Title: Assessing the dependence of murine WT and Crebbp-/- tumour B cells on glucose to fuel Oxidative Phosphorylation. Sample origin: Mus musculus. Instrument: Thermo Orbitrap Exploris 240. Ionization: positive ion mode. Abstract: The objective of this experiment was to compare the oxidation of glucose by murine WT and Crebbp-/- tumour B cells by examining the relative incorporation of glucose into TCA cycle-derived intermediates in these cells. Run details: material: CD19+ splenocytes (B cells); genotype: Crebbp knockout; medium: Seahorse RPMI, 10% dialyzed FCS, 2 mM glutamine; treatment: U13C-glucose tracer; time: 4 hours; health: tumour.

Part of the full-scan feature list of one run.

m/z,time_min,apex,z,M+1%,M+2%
378.879,14.93,8.6e4,-,-,-
460.841,14.93,8.6e4,-,-,-
621.193,14.93,8.2e4,-,-,-
332.869,14.93,8.0e4,-,-,-
140.972,14.93,8.0e4,-,-,-
312.908,14.93,7.4e4,-,-,-
290.884,14.93,6.6e4,-,-,-
398.873,14.93,6.3e4,-,-,-
551.970,14.93,5.9e4,-,-,-
438.859,14.93,5.8e4,-,-,-
374.858,14.94,7.9e4,-,-,-
358.880,14.94,7.0e4,-,-,-
286.928,14.94,6.2e4,-,-,-
690.807,14.94,5.4e4,-,-,-
212.102,14.96,2.3e5,-,-,-
213.101,14.96,9.4e4,-,-,-
464.845,14.96,6.8e4,-,-,-
444.851,14.96,6.2e4,-,-,-
100.078,14.96,5.3e4,-,-,-
582.273,15.04,9.8e4,-,-,-
128.950,15.10,2.9e5,-,-,-
192.159,15.11,8.3e4,-,-,-
234.908,15.13,2.2e5,-,-,-
70.317,15.13,7.7e4,-,-,-
316.188,15.13,6.5e4,-,-,-
464.857,15.14,1.1e5,-,-,-
203.085,15.14,1.1e5,-,-,-
274.895,15.14,7.2e4,-,-,-
843.305,15.16,1.9e5,-,-,-
234.905,15.16,9.2e4,-,-,-
318.912,15.16,8.6e4,-,-,-
250.178,15.16,5.9e4,-,-,-
711.757,15.16,5.6e4,-,-,-
552.798,15.16,5.3e4,-,-,-
169.949,15.17,3.6e5,-,-,-
895.786,15.17,3.2e5,-,-,-
274.900,15.17,2.6e5,-,-,-
168.941,15.17,2.6e5,-,-,-
354.895,15.17,2.2e5,-,-,-
791.794,15.17,2.0e5,-,-,-
873.804,15.17,2.0e5,-,-,-
488.869,15.17,1.7e5,-,-,-
686.332,15.17,1.3e5,2,59,-
528.856,15.17,1.1e5,-,-,-
252.025,15.17,1.1e5,-,-,-
317.916,15.17,8.4e4,-,-,-
770.815,15.17,8.2e4,-,-,-
603.820,15.17,7.8e4,-,-,-
666.322,15.17,7.4e4,-,-,-
85.221,15.17,7.0e4,-,-,-
817.722,15.17,6.5e4,-,-,-
380.908,15.17,6.4e4,-,-,-
832.315,15.17,5.6e4,-,-,-
212.033,15.19,6.8e5,-,-,-
314.903,15.19,6.2e5,-,-,-
601.848,15.19,3.6e5,1,15,-
705.839,15.19,3.3e5,-,-,-
612.839,15.19,2.8e5,-,-,-
707.812,15.19,2.7e5,-,-,-
168.950,15.19,2.7e5,-,-,-
581.839,15.19,2.4e5,-,-,-
804.758,15.19,2.4e5,-,-,-
420.867,15.19,2.3e5,-,-,-
718.803,15.19,1.9e5,-,-,-
623.830,15.19,1.9e5,-,-,-
885.297,15.19,1.5e5,2,133,-
539.847,15.19,1.4e5,-,-,-
823.297,15.19,1.3e5,2,110,-
739.313,15.19,1.3e5,2,122,-
250.949,15.19,1.1e5,-,-,-
168.952,15.19,1.1e5,-,-,-
88.979,15.19,1.0e5,-,-,-
102.974,15.19,9.6e4,-,-,-
697.323,15.19,9.2e4,2,53,-
561.829,15.19,8.2e4,-,-,-
605.793,15.19,6.9e4,-,-,-
645.811,15.19,6.6e4,-,-,-
197.115,15.19,6.4e4,-,-,-
79.725,15.19,5.4e4,-,-,-
212.936,15.21,8.8e5,-,-,-
636.793,15.21,8.7e5,1,7,-
758.821,15.21,8.1e5,1,15,-
674.839,15.21,6.9e5,-,-,-
760.794,15.21,6.4e5,1,14,-
592.805,15.21,5.7e5,-,-,-
442.901,15.21,5.2e5,-,-,-
658.775,15.21,4.7e5,-,-,-
782.776,15.21,4.1e5,-,-,-
780.803,15.21,3.7e5,-,-,-
720.776,15.21,3.7e5,-,-,-
398.885,15.21,3.3e5,-,-,-
170.950,15.21,3.3e5,-,-,-
747.831,15.21,2.9e5,-,-,-
663.848,15.21,2.6e5,-,-,-
813.776,15.21,1.9e5,-,-,-
875.777,15.21,1.8e5,-,-,-
854.297,15.21,1.8e5,-,-,-
72.759,15.21,1.5e5,-,-,-
826.740,15.21,1.4e5,-,-,-
550.838,15.21,1.4e5,-,-,-
790.323,15.21,1.2e5,2,53,-
633.350,15.21,1.2e5,-,-,-
203.085,15.21,1.2e5,-,-,-
729.794,15.21,1.1e5,-,-,-
896.288,15.21,1.0e5,-,-,-
292.921,15.21,1.0e5,-,-,-
781.305,15.21,9.5e4,-,-,-
77.206,15.21,9.1e4,-,-,-
75.201,15.21,8.6e4,-,-,-
613.340,15.21,8.5e4,-,-,-
866.758,15.21,8.4e4,-,-,-
602.349,15.21,7.9e4,2,67,-
771.785,15.21,7.6e4,-,-,-
173.078,15.21,6.8e4,-,-,-
822.795,15.22,1.1e6,-,-,-
358.919,15.22,8.4e5,1,8,-
769.812,15.22,7.8e5,-,-,-
842.804,15.22,6.7e5,1,18,-
727.821,15.22,6.7e5,1,13,-
811.804,15.22,6.5e5,1,24,-
128.951,15.22,6.1e5,-,-,-
853.795,15.22,5.6e5,1,22,-
862.813,15.22,5.3e5,1,16,9
696.821,15.22,4.4e5,1,11,-
643.839,15.22,4.1e5,-,-,-
128.958,15.22,3.0e5,-,-,-
665.821,15.22,2.8e5,-,-,-
864.786,15.22,2.5e5,-,-,-
764.740,15.22,2.3e5,-,-,-
844.777,15.22,2.2e5,-,-,-
833.786,15.22,2.2e5,-,-,-
621.857,15.22,2.1e5,-,-,-
166.975,15.22,2.0e5,-,-,-
812.305,15.22,2.0e5,2,81,-
717.332,15.22,1.9e5,-,-,-
634.820,15.22,1.9e5,-,-,-
70.317,15.22,1.7e5,-,-,-
79.648,15.22,1.5e5,-,-,-
698.768,15.22,1.4e5,-,-,-
128.960,15.22,1.4e5,-,-,-
675.341,15.22,1.2e5,2,53,-
742.758,15.22,1.2e5,-,-,-
517.865,15.22,1.1e5,-,-,-
687.802,15.22,1.1e5,-,-,-
824.799,15.22,1.1e5,-,-,-
128.974,15.22,1.1e5,-,-,-
874.305,15.22,1.0e5,-,-,-
655.331,15.22,8.9e4,-,-,-
748.332,15.22,8.2e4,-,-,-
625.789,15.22,8.0e4,-,-,-
292.876,15.22,7.4e4,-,-,-
792.296,15.22,7.3e4,-,-,-
678.771,15.22,6.6e4,-,-,-
186.957,15.22,5.6e4,-,-,-
251.944,15.22,5.4e4,-,-,-
656.803,15.22,5.3e4,-,-,-
789.822,15.24,3.9e5,1,17,-
831.813,15.24,3.1e5,1,16,-
801.314,15.24,1.7e5,-,-,-
770.314,15.24,1.5e5,-,-,-
759.323,15.24,1.3e5,2,99,-
802.786,15.24,1.0e5,-,-,-
579.865,15.24,9.1e4,-,-,-
226.992,15.24,9.0e4,-,-,-
122.058,15.24,8.7e4,-,-,-
136.087,15.24,7.4e4,-,-,-
497.856,15.24,6.7e4,-,-,-
685.830,15.25,4.7e5,-,-,-
234.911,15.25,4.7e5,-,-,-
274.903,15.25,3.0e5,-,-,-
168.942,15.25,2.6e5,-,-,-
274.922,15.25,2.4e5,-,-,-
297.922,15.25,2.3e5,-,-,-
590.857,15.25,2.2e5,-,-,-
749.803,15.25,1.8e5,-,-,-
656.835,15.25,1.5e5,-,-,-
728.323,15.25,1.3e5,-,-,-
559.856,15.25,1.3e5,-,-,-
298.922,15.25,1.1e5,-,-,-
519.838,15.25,1.0e5,-,-,-
865.288,15.25,9.8e4,-,-,-
234.931,15.25,9.5e4,-,-,-
209.973,15.25,8.2e4,-,-,-
82.090,15.25,7.4e4,-,-,-
316.921,15.25,7.3e4,-,-,-
106.972,15.27,4.1e5,-,-,-
168.941,15.27,2.4e5,-,-,-
644.340,15.27,9.3e4,-,-,-
175.133,15.27,7.2e4,-,-,-
781.806,15.27,6.6e4,-,-,-
541.820,15.27,6.4e4,-,-,-
886.768,15.27,6.0e4,-,-,-
708.313,15.27,5.5e4,-,-,-
827.923,15.28,1.1e5,-,-,-
168.916,15.28,5.4e4,-,-,-
198.120,15.30,8.3e4,-,-,-
234.912,15.31,1.7e5,-,-,-
212.087,15.34,1.0e5,-,-,-
194.118,15.37,9.7e5,-,-,-
212.099,15.37,2.5e5,-,-,-
